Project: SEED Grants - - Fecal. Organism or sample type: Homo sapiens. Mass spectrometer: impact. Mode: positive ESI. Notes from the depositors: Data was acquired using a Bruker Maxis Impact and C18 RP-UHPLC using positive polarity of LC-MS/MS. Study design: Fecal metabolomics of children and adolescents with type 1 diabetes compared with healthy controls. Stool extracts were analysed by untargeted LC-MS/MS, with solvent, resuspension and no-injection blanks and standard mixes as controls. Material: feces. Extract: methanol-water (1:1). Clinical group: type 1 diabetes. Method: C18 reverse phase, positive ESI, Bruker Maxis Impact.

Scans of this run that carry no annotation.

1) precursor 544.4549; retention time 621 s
> 252.259 14.6
> 270.271 18.1
> 386.366 73.7
> 387.370 18.3
> 524.486 28.3
> 525.485 12.2
> 526.444 47.2
> 527.447 15.2
> 542.438 39.1
> 544.452 100.0

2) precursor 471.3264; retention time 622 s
> 104.989 58.9
> 105.992 3.9
> 119.004 6.7
> 411.308 13.6
> 412.306 2.7
> 451.381 2.4
> 468.432 31.4
> 468.524 3.5
> 469.437 10.6
> 471.326 100.0

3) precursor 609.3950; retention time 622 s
> 104.989 6.5
> 175.980 1.5
> 255.221 1.9
> 471.325 24.4
> 472.330 8.7
> 590.040 3.0
> 606.436 7.0
> 607.448 6.5
> 607.505 4.6
> 609.393 100.0

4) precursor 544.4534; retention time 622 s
> 156.097 9.6
> 158.112 8.6
> 386.365 61.4
> 387.369 22.8
> 437.367 9.9
> 524.487 10.3
> 526.443 44.2
> 527.445 19.0
> 542.438 38.6
> 544.453 100.0

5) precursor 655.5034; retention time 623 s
> 145.056 56.2
> 251.230 60.7
> 280.256 56.6
> 308.249 100.0
> 326.260 42.1
> 337.094 42.3
> 338.096 34.2
> 653.415 54.0
> 653.752 50.8
> 655.505 60.1

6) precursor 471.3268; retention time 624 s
> 104.989 65.9
> 105.993 2.9
> 119.003 2.0
> 411.307 15.2
> 412.312 4.1
> 467.434 2.7
> 468.430 38.0
> 468.528 3.1
> 469.440 7.8
> 471.327 100.0

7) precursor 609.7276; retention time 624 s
> 104.989 1.4
> 164.915 1.0
> 471.326 11.1
> 472.328 3.5
> 563.363 0.8
> 606.444 1.8
> 606.511 1.4
> 607.437 1.3
> 607.499 1.8
> 609.727 100.0

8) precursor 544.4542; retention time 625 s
> 156.096 7.4
> 270.270 7.7
> 386.366 64.3
> 387.367 19.1
> 456.406 8.3
> 524.486 15.3
> 526.446 45.1
> 527.445 17.2
> 542.439 25.5
> 544.454 100.0

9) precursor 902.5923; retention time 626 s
> 117.088 0.6
> 175.127 0.6
> 447.279 0.7
> 505.318 0.9
> 563.357 0.8
> 621.393 0.7
> 679.439 1.1
> 737.473 0.9
> 795.515 0.6
> 902.593 100.0

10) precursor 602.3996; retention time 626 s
> 315.146 72.9
> 380.234 59.7
> 389.237 74.6
> 409.254 75.9
> 438.274 47.4
> 447.280 78.9
> 467.293 65.6
> 471.325 100.0
> 505.319 47.2
> 599.403 48.1

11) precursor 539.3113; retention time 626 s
> 104.989 32.2
> 262.245 8.9
> 264.260 19.7
> 270.269 10.0
> 386.365 18.2
> 471.328 100.0
> 472.331 38.9
> 524.484 11.0
> 526.445 21.3
> 536.468 8.9

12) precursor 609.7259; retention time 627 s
> 104.989 1.0
> 447.278 0.6
> 471.326 3.5
> 472.329 1.1
> 505.313 1.0
> 563.357 0.9
> 606.430 0.8
> 607.443 1.1
> 607.501 1.0
> 609.726 100.0

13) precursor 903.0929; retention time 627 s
> 389.237 0.7
> 447.277 0.6
> 505.316 0.7
> 563.357 0.7
> 621.395 0.8
> 679.436 1.0
> 737.476 0.6
> 795.514 0.7
> 901.581 1.5
> 903.093 100.0

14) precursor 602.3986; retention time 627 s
> 315.145 66.4
> 351.213 60.8
> 380.235 63.1
> 389.241 80.3
> 409.255 100.0
> 438.271 76.1
> 447.278 93.5
> 467.296 75.1
> 496.314 52.8
> 599.415 58.1

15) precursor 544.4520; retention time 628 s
> 252.260 10.6
> 264.261 10.5
> 386.365 68.4
> 387.368 19.0
> 524.485 19.7
> 526.441 55.4
> 527.446 24.3
> 541.456 10.7
> 542.439 22.6
> 544.453 100.0

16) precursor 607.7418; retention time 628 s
> 164.916 19.0
> 194.074 15.7
> 386.362 9.0
> 414.396 13.7
> 471.321 13.1
> 590.432 13.8
> 604.395 9.9
> 604.505 100.0
> 605.435 28.6
> 605.508 61.8

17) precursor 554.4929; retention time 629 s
> 142.933 5.2
> 252.259 29.2
> 253.263 5.6
> 264.259 100.0
> 265.262 23.1
> 282.269 19.0
> 283.273 3.7
> 518.471 5.0
> 538.496 3.2
> 552.454 3.7

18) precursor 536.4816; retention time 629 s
> 142.934 6.4
> 252.261 23.3
> 262.244 5.2
> 264.259 100.0
> 265.263 24.1
> 282.268 14.6
> 283.271 5.5
> 292.290 3.7
> 534.474 14.6
> 536.484 5.1

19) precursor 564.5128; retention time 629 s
> 81.067 4.8
> 142.935 5.3
> 252.263 13.0
> 262.244 15.2
> 264.258 100.0
> 265.264 17.6
> 280.249 13.9
> 281.260 4.3
> 282.265 9.9
> 544.481 5.7

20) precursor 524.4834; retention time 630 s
> 140.100 11.6
> 142.933 9.3
> 250.243 6.7
> 252.261 8.0
> 264.259 100.0
> 265.263 26.0
> 278.280 5.4
> 282.267 15.3
> 507.444 9.7

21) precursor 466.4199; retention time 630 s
> 464.408 24.6
> 466.422 100.0

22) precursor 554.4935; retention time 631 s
> 142.933 3.5
> 252.259 24.2
> 253.262 5.3
> 264.259 100.0
> 265.263 18.6
> 266.269 2.9
> 282.268 18.5
> 283.268 3.7
> 518.473 4.1
> 538.499 3.8

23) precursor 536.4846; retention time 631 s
> 252.260 24.3
> 253.258 4.8
> 262.243 33.0
> 263.252 9.7
> 264.259 100.0
> 265.262 25.8
> 280.255 4.6
> 282.268 19.4
> 518.474 5.3
> 534.475 15.7

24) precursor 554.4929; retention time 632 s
> 142.933 2.6
> 252.259 28.2
> 253.265 5.0
> 264.259 100.0
> 265.262 21.1
> 266.268 2.2
> 282.269 18.0
> 283.271 4.2
> 506.473 2.6
> 518.473 5.3

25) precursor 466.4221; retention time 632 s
> 464.407 26.4
> 466.422 100.0

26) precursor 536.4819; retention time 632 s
> 142.935 8.8
> 252.258 32.3
> 253.259 7.0
> 262.243 21.0
> 263.241 6.1
> 264.259 100.0
> 265.262 24.1
> 282.268 24.7
> 518.467 5.7
> 534.469 14.8

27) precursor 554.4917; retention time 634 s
> 142.933 27.2
> 252.260 40.4
> 253.260 6.1
> 264.260 100.0
> 265.262 29.2
> 282.269 16.0
> 312.241 8.9
> 485.342 6.2
> 518.474 10.3
> 552.451 11.6

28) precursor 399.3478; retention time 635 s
> 95.082 13.3
> 97.061 52.7
> 98.065 7.4
> 109.060 100.0
> 109.096 11.4
> 123.075 10.3
> 159.113 14.4
> 161.129 8.8
> 381.337 9.8
> 399.345 52.4

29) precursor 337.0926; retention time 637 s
> 335.174 13.4
> 337.093 100.0

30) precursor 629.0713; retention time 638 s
> 317.161 9.8
> 318.165 1.5
> 438.275 1.0
> 447.277 1.2
> 572.443 0.9
> 609.387 1.1
> 609.728 0.9
> 626.487 2.5
> 627.473 4.4
> 629.072 100.0

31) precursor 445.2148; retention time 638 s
> 179.061 8.9
> 259.027 6.8
> 315.086 7.0
> 343.152 3.3
> 389.157 12.6
> 442.423 13.8
> 443.259 4.0
> 443.318 100.0
> 443.428 7.9
> 445.217 30.0

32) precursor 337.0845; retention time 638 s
> 335.161 12.7
> 337.084 100.0

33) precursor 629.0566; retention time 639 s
> 317.153 6.0
> 318.156 1.0
> 447.267 0.9
> 505.302 0.7
> 621.383 0.9
> 625.463 0.8
> 626.471 1.6
> 626.508 1.1
> 627.462 2.1
> 629.057 100.0

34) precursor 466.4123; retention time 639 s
> 150.118 0.9
> 162.117 0.6
> 463.382 0.6
> 464.297 0.6
> 464.396 21.6
> 464.454 1.6
> 466.412 100.0

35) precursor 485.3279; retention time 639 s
> 98.091 3.5
> 100.105 7.0
> 104.986 21.0
> 119.000 55.4
> 411.294 7.5
> 412.291 2.9
> 425.315 5.2
> 482.370 4.7
> 483.400 12.3
> 485.329 100.0

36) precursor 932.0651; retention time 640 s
> 117.081 0.7
> 447.255 0.8
> 505.289 0.8
> 563.322 0.8
> 621.366 0.9
> 679.399 0.9
> 737.437 0.7
> 795.475 0.7
> 930.555 1.9
> 932.065 100.0

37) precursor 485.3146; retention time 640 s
> 98.087 3.5
> 100.102 5.9
> 104.983 31.4
> 118.998 43.8
> 411.286 8.4
> 425.296 7.0
> 426.313 2.2
> 482.395 4.6
> 483.386 15.1
> 485.314 100.0

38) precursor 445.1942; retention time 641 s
> 179.052 6.5
> 259.013 7.8
> 315.069 7.6
> 333.076 5.6
> 389.135 11.4
> 390.129 3.8
> 442.400 14.8
> 443.295 100.0
> 443.406 7.6
> 445.193 32.2

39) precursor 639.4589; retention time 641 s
> 353.236 4.9
> 447.253 7.0
> 505.292 5.0
> 563.326 5.2
> 621.357 3.9
> 636.460 4.8
> 636.506 3.4
> 637.373 2.9
> 637.468 5.2
> 639.461 100.0

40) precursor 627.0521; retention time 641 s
> 317.146 100.0
> 389.215 27.8
> 409.235 19.5
> 438.251 17.4
> 447.253 31.6
> 467.775 15.0
> 505.287 26.4
> 621.364 30.8
> 624.450 15.4
> 625.446 49.8

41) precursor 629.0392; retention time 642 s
> 317.144 2.4
> 380.213 0.5
> 389.214 0.6
> 447.251 0.7
> 505.289 0.7
> 563.324 0.6
> 621.363 0.7
> 627.439 0.6
> 629.039 100.0

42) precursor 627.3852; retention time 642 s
> 317.144 100.0
> 318.150 16.7
> 389.217 18.4
> 409.231 22.0
> 447.254 25.6
> 467.267 15.8
> 505.288 20.1
> 563.323 14.1
> 621.364 14.9
> 625.440 26.7

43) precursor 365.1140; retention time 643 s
> 90.972 6.5
> 158.954 6.2
> 163.066 4.5
> 226.935 3.3
> 243.086 11.0
> 363.187 3.4
> 365.114 100.0

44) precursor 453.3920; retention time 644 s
> 436.362 0.9
> 450.382 10.4
> 451.241 0.8
> 451.382 6.7
> 453.393 100.0

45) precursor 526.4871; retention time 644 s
> 242.233 48.4
> 256.248 11.0
> 266.270 42.0
> 267.272 10.7
> 270.264 22.9
> 284.278 72.8
> 285.280 20.2
> 302.289 10.8
> 508.477 100.0
> 509.480 46.2

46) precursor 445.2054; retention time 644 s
> 315.072 5.6
> 315.099 4.0
> 333.090 4.1
> 343.145 3.9
> 389.142 6.5
> 443.307 100.0
> 445.203 10.8

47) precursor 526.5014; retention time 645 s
> 242.240 33.3
> 252.260 9.7
> 256.257 12.8
> 266.276 48.8
> 267.277 7.4
> 270.272 17.3
> 284.286 57.3
> 285.288 7.6
> 508.492 100.0
> 509.495 40.8

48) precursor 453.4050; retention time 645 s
> 450.391 11.8
> 451.397 11.1
> 453.404 100.0

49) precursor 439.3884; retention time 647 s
> 436.379 13.2
> 437.227 3.0
> 437.378 7.9
> 439.391 100.0

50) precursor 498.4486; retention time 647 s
> 112.081 4.7
> 151.106 5.1
> 365.126 4.5
> 386.365 7.6
> 469.436 4.7
> 470.443 4.6
> 480.444 5.7
> 481.424 16.2
> 482.427 12.1
> 498.450 100.0

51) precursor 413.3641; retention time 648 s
> 95.084 15.4
> 97.061 65.0
> 109.061 100.0
> 121.095 11.1
> 123.075 13.0
> 135.109 8.9
> 149.128 9.9
> 396.357 9.3
> 396.410 14.1
> 413.361 56.2

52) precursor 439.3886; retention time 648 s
> 436.373 9.1
> 437.381 5.2
> 439.390 100.0

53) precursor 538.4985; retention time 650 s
> 250.246 2.7
> 252.258 12.7
> 264.260 100.0
> 265.265 25.5
> 282.271 19.7
> 283.275 4.1
> 502.485 2.0
> 520.493 5.6

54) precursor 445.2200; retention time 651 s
> 179.059 5.2
> 259.023 5.1
> 315.089 7.3
> 333.092 4.7
> 345.170 4.7
> 389.158 12.1
> 442.427 5.4
> 443.319 100.0
> 443.430 6.7
> 445.216 25.6

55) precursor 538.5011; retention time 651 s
> 236.231 3.1
> 252.261 11.7
> 253.264 2.4
> 264.261 100.0
> 265.264 21.7
> 282.271 16.7
> 283.274 3.4
> 520.492 2.7

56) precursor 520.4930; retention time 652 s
> 236.230 2.7
> 250.245 2.2
> 252.261 9.9
> 253.264 3.0
> 256.257 2.5
> 264.261 100.0
> 265.264 22.7
> 282.270 17.3
> 283.271 2.3

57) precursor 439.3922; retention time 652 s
> 422.369 0.7
> 436.260 0.8
> 436.378 8.9
> 437.221 0.7
> 437.382 5.7
> 439.391 100.0

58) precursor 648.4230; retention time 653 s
> 164.916 1.0
> 337.095 20.0
> 338.098 2.8
> 380.239 0.8
> 447.275 1.0
> 467.293 0.9
> 645.460 0.9
> 645.494 0.9
> 646.502 1.2
> 648.422 100.0

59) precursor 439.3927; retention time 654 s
> 436.381 11.7
> 436.442 1.0
> 437.262 1.0
> 437.383 9.0
> 439.391 100.0

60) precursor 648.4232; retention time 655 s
> 337.095 14.5
> 338.099 1.9
> 380.236 0.7
> 389.237 0.9
> 447.283 0.9
> 505.321 1.2
> 621.398 0.8
> 645.474 0.7
> 646.508 0.7
> 648.423 100.0

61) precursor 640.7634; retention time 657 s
> 380.235 67.4
> 389.240 58.9
> 409.256 79.8
> 438.277 68.8
> 447.279 64.7
> 467.293 55.0
> 496.316 49.0
> 638.076 79.1
> 638.405 100.0
> 638.742 44.7

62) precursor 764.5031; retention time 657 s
> 409.255 1.4
> 467.294 1.5
> 496.315 1.2
> 719.498 1.1
> 740.813 1.3
> 741.152 2.1
> 761.542 1.3
> 761.578 1.6
> 762.588 1.2
> 764.504 100.0

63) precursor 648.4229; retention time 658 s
> 337.094 1.9
> 389.238 0.6
> 447.279 0.6
> 621.400 0.6
> 648.422 100.0

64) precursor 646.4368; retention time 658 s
> 337.095 100.0
> 380.235 33.7
> 389.238 44.2
> 409.256 44.2
> 438.277 45.7
> 447.280 47.1
> 467.293 37.0
> 496.315 38.5
> 563.359 46.2
> 621.398 51.0

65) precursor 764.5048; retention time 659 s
> 467.295 0.9
> 525.333 1.0
> 719.496 0.9
> 740.811 0.9
> 760.821 2.3
> 761.157 1.3
> 761.505 1.5
> 761.557 1.0
> 762.583 0.9
> 764.504 100.0

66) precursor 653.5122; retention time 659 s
> 337.095 44.1
> 338.098 8.2
> 353.256 4.0
> 649.762 7.1
> 650.096 6.4
> 651.429 4.8
> 651.482 3.3
> 651.677 5.4
> 651.924 3.3
> 653.512 100.0

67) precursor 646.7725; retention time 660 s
> 337.095 100.0
> 380.236 48.0
> 389.241 58.6
> 409.256 48.8
> 438.278 60.0
> 447.280 48.3
> 467.294 36.0
> 505.320 43.5
> 563.360 48.8
> 621.403 51.5

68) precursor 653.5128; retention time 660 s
> 337.096 24.6
> 338.099 4.7
> 586.503 3.7
> 649.758 5.9
> 650.097 5.9
> 650.430 3.2
> 651.428 2.8
> 651.530 2.8
> 651.673 3.2
> 653.513 100.0

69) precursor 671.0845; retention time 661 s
> 648.090 100.0
> 648.426 92.8
> 648.758 59.2
> 649.091 25.1
> 649.429 14.6
> 667.431 8.8
> 667.681 10.3
> 667.773 10.7
> 668.098 10.0
> 669.526 12.5

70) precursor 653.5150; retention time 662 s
> 337.096 39.8
> 338.100 7.3
> 339.244 2.9
> 586.498 3.8
> 649.764 3.9
> 650.100 5.8
> 650.428 3.7
> 651.483 4.6
> 651.677 5.5
> 653.514 100.0

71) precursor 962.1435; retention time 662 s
> 960.638 100.0
> 962.144 20.3

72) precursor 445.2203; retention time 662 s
> 179.063 12.2
> 259.027 10.0
> 315.086 12.1
> 333.099 8.3
> 371.153 4.8
> 389.159 11.8
> 442.433 6.4
> 443.320 100.0
> 443.443 4.7
> 445.221 31.5

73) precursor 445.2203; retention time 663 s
> 179.062 7.6
> 259.028 6.4
> 287.093 5.0
> 315.091 10.7
> 333.097 6.6
> 389.160 9.0
> 442.426 4.7
> 443.322 100.0
> 443.426 4.8
> 445.219 29.8

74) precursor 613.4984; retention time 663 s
> 125.093 3.2
> 143.103 4.0
> 280.258 9.8
> 298.271 4.9
> 303.223 4.6
> 308.290 3.2
> 333.269 11.4
> 610.499 15.7
> 611.501 8.3
> 613.498 100.0

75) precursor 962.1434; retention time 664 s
> 960.639 100.0
> 962.142 20.5

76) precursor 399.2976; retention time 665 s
> 109.098 10.4
> 123.115 6.8
> 135.113 5.7
> 147.113 14.6
> 149.130 8.5
> 161.128 9.5
> 175.143 7.9
> 396.413 5.7
> 397.365 9.8
> 399.296 100.0

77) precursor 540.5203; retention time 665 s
> 256.258 23.4
> 266.278 34.1
> 270.273 18.2
> 280.293 12.3
> 284.288 52.9
> 285.293 13.3
> 298.304 14.3
> 302.295 10.2
> 522.510 100.0
> 523.514 34.2

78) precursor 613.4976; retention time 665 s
> 226.134 4.5
> 237.234 2.8
> 280.258 6.7
> 298.269 3.4
> 303.222 7.9
> 333.270 3.9
> 386.367 2.5
> 610.496 16.8
> 611.494 6.6
> 613.499 100.0

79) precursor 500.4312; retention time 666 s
> 112.084 6.2
> 386.370 4.5
> 424.382 9.2
> 425.372 6.0
> 442.392 100.0
> 443.396 36.1
> 444.397 6.4
> 497.431 5.1
> 498.452 35.2
> 500.433 47.8

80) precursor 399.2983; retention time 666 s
> 135.113 8.8
> 147.114 5.3
> 161.133 7.3
> 163.069 5.4
> 215.174 5.8
> 229.188 3.4
> 396.400 6.7
> 396.449 4.0
> 397.375 12.2
> 399.297 100.0

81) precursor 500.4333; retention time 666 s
> 112.085 4.8
> 226.947 5.6
> 424.381 14.2
> 425.366 6.1
> 442.394 100.0
> 443.395 41.4
> 444.399 4.9
> 497.436 9.9
> 498.452 45.6
> 500.432 57.9

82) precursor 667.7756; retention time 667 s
> 380.236 2.0
> 389.236 2.2
> 648.093 14.6
> 648.428 7.5
> 648.761 7.5
> 664.440 3.7
> 664.538 5.3
> 665.435 1.8
> 665.547 8.3
> 667.772 100.0

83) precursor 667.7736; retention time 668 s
> 309.266 2.3
> 604.513 2.0
> 648.089 3.9
> 648.426 5.2
> 648.763 2.4
> 664.450 3.8
> 664.520 3.1
> 665.458 3.0
> 665.552 6.4
> 667.773 100.0

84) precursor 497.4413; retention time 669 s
> 112.083 18.6
> 386.366 13.6
> 424.388 12.2
> 442.391 100.0
> 443.399 36.8
> 494.426 39.9
> 494.517 53.1
> 494.563 23.5
> 495.426 40.8
> 495.524 20.3

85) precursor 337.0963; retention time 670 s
> 335.172 11.8
> 335.208 5.2
> 337.097 100.0

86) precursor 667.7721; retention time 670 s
> 353.260 0.7
> 648.092 2.2
> 648.429 1.2
> 648.764 1.2
> 664.447 1.0
> 664.537 0.8
> 664.571 0.8
> 665.465 0.7
> 665.541 2.0
> 667.772 100.0

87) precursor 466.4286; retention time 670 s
> 162.127 0.6
> 463.402 0.6
> 464.413 20.1
> 466.429 100.0

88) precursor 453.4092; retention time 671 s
> 437.374 2.9
> 450.397 65.7
> 451.242 2.8
> 451.300 2.8
> 451.341 4.1
> 451.399 69.2
> 453.408 100.0

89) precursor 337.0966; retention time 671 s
> 335.175 16.2
> 337.097 100.0

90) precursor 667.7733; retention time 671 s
> 447.288 0.6
> 496.319 0.6
> 505.326 0.5
> 648.094 0.6
> 648.433 0.7
> 665.537 0.7
> 667.773 100.0

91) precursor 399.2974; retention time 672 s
> 129.982 2.5
> 397.289 3.3
> 397.441 3.1
> 399.298 100.0

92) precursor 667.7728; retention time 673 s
> 389.239 0.6
> 409.257 0.6
> 447.282 0.7
> 621.401 0.6
> 665.540 0.5
> 667.772 100.0

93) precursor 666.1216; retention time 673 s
> 447.282 35.2
> 467.297 27.9
> 621.405 25.6
> 662.929 30.8
> 663.182 72.1
> 663.437 100.0
> 663.512 35.6
> 663.569 32.5
> 663.681 34.1
> 664.462 28.8

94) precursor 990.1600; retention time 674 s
> 157.119 0.8
> 447.282 0.7
> 621.398 0.8
> 679.442 0.8
> 795.518 0.8
> 988.172 0.6
> 988.645 1.3
> 990.162 100.0

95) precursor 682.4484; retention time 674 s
> 337.095 46.0
> 365.126 87.0
> 366.129 32.6
> 389.244 19.5
> 447.280 22.1
> 563.361 19.3
> 621.401 19.5
> 679.442 32.8
> 679.510 18.4
> 682.447 100.0

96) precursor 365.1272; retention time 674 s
> 90.974 8.8
> 158.960 5.8
> 163.079 1.8
> 226.951 2.3
> 243.094 6.3
> 349.193 2.1
> 363.248 2.0
> 365.127 100.0

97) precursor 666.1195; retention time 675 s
> 409.256 37.4
> 447.281 39.9
> 467.295 32.0
> 621.405 40.4
> 662.563 37.8
> 663.180 62.9
> 663.441 100.0
> 663.516 42.0
> 663.568 34.0
> 663.686 42.7

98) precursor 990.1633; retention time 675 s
> 157.122 0.6
> 621.401 0.6
> 679.444 0.8
> 737.478 0.7
> 795.529 0.6
> 911.609 0.6
> 990.164 100.0

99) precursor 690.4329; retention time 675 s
> 620.414 4.8
> 620.510 2.7
> 667.439 100.0
> 667.773 100.0
> 668.108 63.0
> 668.444 29.3
> 668.778 13.1
> 669.107 4.6
> 687.533 10.5
> 688.566 5.3

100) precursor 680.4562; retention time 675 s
> 337.097 45.8
> 365.127 100.0
> 366.132 19.3
> 389.242 14.4
> 438.278 9.5
> 447.283 14.0
> 505.320 12.4
> 563.364 20.2
> 621.403 20.3
> 678.564 10.4

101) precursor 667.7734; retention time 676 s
> 467.300 0.5
> 667.773 100.0

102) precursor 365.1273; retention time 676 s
> 90.973 8.8
> 105.030 4.0
> 158.959 5.8
> 226.946 3.2
> 243.093 5.5
> 347.173 1.6
> 349.193 2.4
> 363.189 2.9
> 365.128 100.0

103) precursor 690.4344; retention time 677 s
> 620.413 4.0
> 667.439 96.4
> 667.773 100.0
> 668.109 64.1
> 668.442 32.3
> 668.775 13.6
> 669.114 3.8
> 687.445 4.7
> 687.530 3.5
> 688.583 3.3

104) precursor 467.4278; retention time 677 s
> 72.079 2.6
> 150.124 1.1
> 162.123 1.8
> 242.283 1.3
> 464.414 25.4
> 465.227 1.6
> 465.411 46.6
> 467.429 100.0

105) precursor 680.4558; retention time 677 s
> 117.088 9.4
> 337.097 43.4
> 365.126 100.0
> 366.128 14.9
> 389.243 12.8
> 447.283 21.3
> 505.321 15.8
> 563.360 13.4
> 621.403 14.2
> 680.447 14.0

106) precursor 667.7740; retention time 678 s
> 667.108 0.6
> 667.440 93.3
> 667.531 1.2
> 667.626 0.7
> 667.774 100.0
> 668.108 67.7

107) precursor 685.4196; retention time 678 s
> 667.440 37.0
> 667.775 30.7
> 668.109 14.9
> 668.442 4.1
> 682.113 11.4
> 682.186 5.2
> 682.446 19.0
> 682.785 8.0
> 683.118 5.6
> 685.419 100.0

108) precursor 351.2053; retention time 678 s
> 333.196 8.8
> 349.188 27.3
> 351.207 100.0

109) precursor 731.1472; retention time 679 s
> 662.428 5.6
> 667.535 6.8
> 667.768 3.8
> 685.418 6.8
> 686.420 95.5
> 687.426 50.5
> 688.427 11.4
> 727.427 3.7
> 729.466 3.1
> 731.146 100.0

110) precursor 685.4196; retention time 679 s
> 667.442 8.6
> 667.774 7.9
> 668.112 3.7
> 681.938 1.0
> 682.116 2.7
> 682.183 1.2
> 682.448 4.4
> 682.783 2.2
> 683.119 1.2
> 685.420 100.0

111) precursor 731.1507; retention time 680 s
> 416.307 2.8
> 662.419 4.6
> 667.536 2.8
> 685.419 5.9
> 686.424 100.0
> 687.327 2.8
> 687.425 55.8
> 688.430 12.2
> 729.463 2.8
> 731.149 62.8

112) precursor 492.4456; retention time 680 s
> 474.396 2.3
> 475.403 1.9
> 476.406 2.4
> 477.411 1.9
> 489.322 2.3
> 489.402 2.7
> 490.431 17.5
> 492.444 100.0

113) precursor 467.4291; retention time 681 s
> 72.080 1.3
> 149.130 1.3
> 150.125 1.8
> 162.124 1.4
> 242.279 1.4
> 464.413 12.6
> 464.477 1.2
> 465.272 1.6
> 465.411 35.1
> 467.431 100.0

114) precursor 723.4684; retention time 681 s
> 495.255 18.0
> 496.258 5.6
> 551.316 25.9
> 552.322 8.6
> 607.377 26.3
> 608.381 11.5
> 663.440 19.7
> 664.442 11.2
> 685.420 100.0
> 686.423 33.8

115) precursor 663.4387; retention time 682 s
> 409.259 24.1
> 438.275 18.3
> 439.193 27.1
> 495.255 100.0
> 496.259 28.8
> 551.316 81.3
> 552.321 28.6
> 607.378 46.2
> 608.380 22.3
> 663.443 34.8

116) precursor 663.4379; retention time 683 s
> 409.259 18.8
> 438.279 23.2
> 439.193 35.7
> 495.254 100.0
> 496.257 37.8
> 551.316 68.6
> 552.320 26.8
> 607.378 39.1
> 608.382 19.1
> 663.443 31.9

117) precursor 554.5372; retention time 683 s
> 256.258 31.8
> 266.279 19.1
> 270.273 13.2
> 280.295 19.5
> 284.290 38.0
> 298.305 40.6
> 299.309 10.0
> 534.508 16.9
> 536.527 100.0
> 537.534 33.8

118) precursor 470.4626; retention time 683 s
> 72.080 2.5
> 95.083 2.6
> 123.118 2.0
> 129.986 2.8
> 337.095 3.9
> 467.432 85.1
> 467.529 14.5
> 468.432 41.9
> 468.532 3.7
> 470.462 100.0
